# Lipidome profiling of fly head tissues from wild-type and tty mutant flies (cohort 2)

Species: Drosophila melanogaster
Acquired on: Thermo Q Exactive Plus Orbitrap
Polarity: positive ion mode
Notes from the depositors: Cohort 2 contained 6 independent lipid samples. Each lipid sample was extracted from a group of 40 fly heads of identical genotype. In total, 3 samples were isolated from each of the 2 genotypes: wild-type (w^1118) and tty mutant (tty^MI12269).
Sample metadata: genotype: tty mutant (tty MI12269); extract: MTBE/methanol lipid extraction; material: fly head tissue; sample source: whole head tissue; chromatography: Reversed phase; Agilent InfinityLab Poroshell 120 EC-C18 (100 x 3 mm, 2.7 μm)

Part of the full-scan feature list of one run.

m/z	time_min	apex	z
547.471	15.79	3.7e5	1
839.778	15.79	3.6e5	-
522.459	15.79	3.6e5	-
472.435	15.79	2.8e5	-
822.715	15.79	1.7e5	-
882.639	15.79	1.4e5	-
935.629	15.79	1.4e5	-
304.299	15.79	1.2e5	-
468.389	15.79	1.0e5	-
568.347	15.79	1.0e5	-
521.456	15.81	7.8e5	-
364.232	15.81	4.2e5	-
894.752	15.81	2.5e5	-
868.552	15.81	1.7e5	-
765.577	15.81	1.3e5	-
775.679	15.81	1.2e5	-
450.276	15.82	1.1e5	-
813.635	15.83	6.6e5	-
879.664	15.84	4.5e5	1
759.646	15.84	1.9e5	1
815.639	15.84	1.3e5	-
326.253	15.85	1.1e5	-
822.735	15.86	2.4e5	-
473.439	15.86	1.1e5	-
847.755	15.87	5.6e5	-
500.371	15.88	2.5e5	-
801.635	15.88	1.2e5	-
826.687	15.89	1.7e5	-
786.666	15.90	6.5e5	-
915.819	15.90	5.4e5	-
839.651	15.90	4.2e5	-
377.320	15.90	2.4e5	1
835.677	15.90	1.9e5	-
906.684	15.90	1.5e5	-
895.755	15.90	1.3e5	-
548.466	15.90	1.0e5	-
857.740	15.91	1.4e5	-
840.654	15.92	3.4e5	1
905.679	15.92	2.3e5	-
787.669	15.92	1.8e5	-
848.732	15.92	1.1e5	-
783.715	15.93	3.8e5	-
916.822	15.93	1.8e5	-
865.666	15.93	1.7e5	1
914.816	15.94	8.2e5	-
928.831	15.94	4.8e5	1
838.696	15.96	2.1e5	-
940.831	15.96	1.3e5	-
773.663	15.97	6.6e5	1
839.787	15.97	6.1e5	1
856.737	15.97	2.9e5	-
875.707	15.97	2.6e5	1
824.732	15.97	1.4e5	-
802.687	15.98	2.7e5	-
815.652	15.99	5.3e5	1
881.682	15.99	4.2e5	1
898.537	15.99	3.5e5	1
964.809	15.99	1.3e5	1
954.848	15.99	1.1e5	-
941.833	15.99	1.0e5	-
853.804	16.00	4.2e5	1
885.672	16.00	2.1e5	1
594.943	16.00	1.7e5	-
445.277	16.00	1.5e5	-
868.814	16.00	1.4e5	-
827.650	16.00	1.1e5	-
837.692	16.02	3.8e5	-
550.490	16.02	3.0e5	-
950.793	16.02	2.3e5	1
863.689	16.02	1.9e5	1
464.348	16.02	1.2e5	-
817.658	16.02	1.2e5	-
775.669	16.02	1.1e5	-
884.655	16.02	1.0e5	-
896.769	16.03	6.3e5	-
835.748	16.03	3.8e5	-
523.471	16.04	1.8e5	-
842.669	16.05	3.8e5	-
777.695	16.05	1.9e5	-
378.357	16.05	1.0e5	-
580.516	16.05	1.0e5	-
510.399	16.05	1.6e5	-
901.724	16.05	1.3e5	-
730.530	16.05	1.3e5	-
963.660	16.05	1.1e5	-
894.832	16.06	1.3e5	-
549.487	16.07	8.2e5	-
907.841	16.07	4.1e5	-
897.770	16.07	3.9e5	-
803.710	16.07	1.7e5	-
576.506	16.07	1.3e5	-
751.560	16.07	1.0e5	-
784.729	16.08	1.7e5	-
515.424	16.08	1.4e5	-
368.263	16.08	1.3e5	-
308.279	16.08	1.1e5	-
824.749	16.10	7.2e5	-
907.696	16.10	4.7e5	-
850.747	16.10	2.2e5	1
554.426	16.10	1.6e5	-
502.410	16.10	1.4e5	-
910.671	16.10	1.1e5	-
463.345	16.11	8.2e5	-
783.726	16.11	5.1e5	-
368.339	16.11	3.2e5	-
575.502	16.11	2.9e5	-
764.573	16.11	2.1e5	-
885.700	16.11	1.4e5	-
466.373	16.11	1.3e5	-
304.299	16.11	1.2e5	-
883.650	16.11	1.0e5	-
351.001	16.11	1.1e5	-
841.667	16.12	7.4e5	-
908.698	16.12	2.5e5	-
774.556	16.13	1.2e5	-
450.276	16.13	1.2e5	-
556.441	16.13	1.0e5	-
310.222	16.13	1.0e5	-
850.767	16.16	3.2e5	-
868.684	16.16	2.9e5	-
854.718	16.16	2.2e5	-
598.452	16.16	2.0e5	-
374.326	16.16	1.4e5	-
876.763	16.16	1.1e5	-
307.099	16.16	1.0e5	-
933.712	16.17	2.4e5	1
430.258	16.18	8.6e5	-
814.696	16.18	7.7e5	-
942.847	16.18	6.9e5	-
478.388	16.18	3.0e5	-
492.404	16.18	2.0e5	-
579.513	16.18	1.9e5	-
863.709	16.18	1.6e5	-
901.802	16.18	1.5e5	-
957.866	16.20	3.0e5	-
613.495	16.20	1.2e5	-
943.850	16.21	4.3e5	-
867.683	16.21	4.3e5	-
815.699	16.21	2.2e5	-
884.769	16.21	1.9e5	-
893.699	16.21	1.6e5	1
601.495	16.22	1.5e5	-
593.528	16.23	2.4e5	-
615.510	16.23	1.5e5	1
956.863	16.24	3.2e5	-
837.763	16.24	3.0e5	-
903.740	16.24	1.6e5	-
885.772	16.24	1.5e5	-
719.690	16.24	1.0e5	-
801.694	16.26	3.1e5	1
382.354	16.26	2.6e5	-
867.820	16.26	2.3e5	-
594.532	16.26	1.1e5	-
899.788	16.27	7.9e5	-
909.712	16.27	3.7e5	1
899.875	16.28	7.6e5	-
914.894	16.28	3.7e5	-
852.791	16.28	3.5e5	-
857.827	16.28	1.9e5	-
852.762	16.28	1.3e5	1
904.743	16.28	1.1e5	-
843.682	16.29	4.7e5	1
416.242	16.29	1.3e5	-
923.621	16.30	2.8e5	-
523.471	16.30	2.4e5	-
501.408	16.30	1.2e5	-
828.791	16.31	4.8e5	-
900.878	16.31	4.3e5	1
926.569	16.31	1.8e5	-
805.727	16.31	1.4e5	-
915.898	16.31	1.0e5	-
935.872	16.32	3.1e5	-
881.835	16.32	1.7e5	-
566.912	16.32	1.6e5	-
913.891	16.34	5.6e5	-
830.719	16.34	2.7e5	1
577.518	16.35	3.7e5	1
550.490	16.35	2.3e5	1
482.404	16.35	1.2e5	-
674.586	16.36	1.4e5	-
831.742	16.38	1.7e5	-
869.698	16.39	6.9e5	1
935.727	16.39	4.4e5	1
444.274	16.39	4.0e5	-
865.724	16.39	2.9e5	-
913.732	16.39	2.0e5	-
878.778	16.39	1.9e5	-
521.439	16.39	1.3e5	-
927.573	16.39	1.2e5	-
403.231	16.39	1.1e5	-
603.534	16.39	1.1e5	-
438.378	16.41	1.2e5	-
811.758	16.42	2.7e5	-
575.503	16.42	2.4e5	-
887.787	16.43	4.6e5	-
914.736	16.43	1.1e5	1
866.727	16.43	1.8e5	-
810.754	16.45	5.5e5	-
938.702	16.45	1.2e5	-
886.784	16.46	7.2e5	-
